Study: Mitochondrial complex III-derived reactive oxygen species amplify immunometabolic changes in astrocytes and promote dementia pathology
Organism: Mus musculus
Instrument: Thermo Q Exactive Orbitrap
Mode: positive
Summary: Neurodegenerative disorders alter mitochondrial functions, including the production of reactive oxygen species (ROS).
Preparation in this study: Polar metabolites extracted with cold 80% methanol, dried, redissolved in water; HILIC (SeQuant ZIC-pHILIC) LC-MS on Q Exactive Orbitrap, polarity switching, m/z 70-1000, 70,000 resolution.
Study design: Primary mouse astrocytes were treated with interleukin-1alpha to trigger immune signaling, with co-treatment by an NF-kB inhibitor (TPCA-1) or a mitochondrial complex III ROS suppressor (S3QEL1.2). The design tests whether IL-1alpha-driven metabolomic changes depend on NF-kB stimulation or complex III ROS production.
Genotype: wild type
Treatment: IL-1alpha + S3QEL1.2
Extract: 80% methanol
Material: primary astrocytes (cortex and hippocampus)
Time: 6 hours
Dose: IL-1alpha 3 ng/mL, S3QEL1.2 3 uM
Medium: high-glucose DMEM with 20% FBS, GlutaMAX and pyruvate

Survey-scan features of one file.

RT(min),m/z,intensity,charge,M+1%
7.68,409.186,3.6e4,-,-
7.70,244.092,4.5e5,1,12
7.70,146.060,4.3e5,1,11
7.70,144.081,2.6e5,1,11
7.70,112.050,2.5e5,-,-
7.70,243.053,2.2e5,1,14
7.70,376.117,1.8e5,1,27
7.70,282.048,1.5e5,-,-
7.70,130.065,1.3e5,-,-
7.70,206.094,1.2e5,-,-
7.70,207.081,9.8e4,-,-
7.70,580.207,9.3e4,1,54
7.70,170.060,9.2e4,-,-
7.70,602.189,7.3e4,1,42
7.70,191.085,5.7e4,-,-
7.70,624.170,5.4e4,-,-
7.70,224.128,4.1e4,-,-
7.70,246.123,4.0e4,-,-
7.70,657.228,4.0e4,-,-
7.70,260.053,4.0e4,-,-
7.70,195.121,3.9e4,-,-
7.70,289.085,3.4e4,-,-
7.70,160.076,3.1e4,-,-
7.72,227.079,2.5e5,1,11
7.72,302.145,2.3e5,1,12
7.72,246.094,1.8e5,-,-
7.72,244.079,1.7e5,-,-
7.72,250.051,1.6e5,-,-
7.72,547.150,1.1e5,1,43
7.72,420.093,9.4e4,1,24
7.72,436.138,7.3e4,-,-
7.72,474.094,4.2e4,-,-
7.72,74.023,3.7e4,-,-
7.72,117.057,3.2e4,-,-
7.72,155.118,3.2e4,-,-
7.74,102.055,2.6e5,-,-
7.74,398.099,2.5e5,1,28
7.74,294.154,1.5e5,1,16
7.74,525.168,1.5e5,1,42
7.74,470.129,1.4e5,1,28
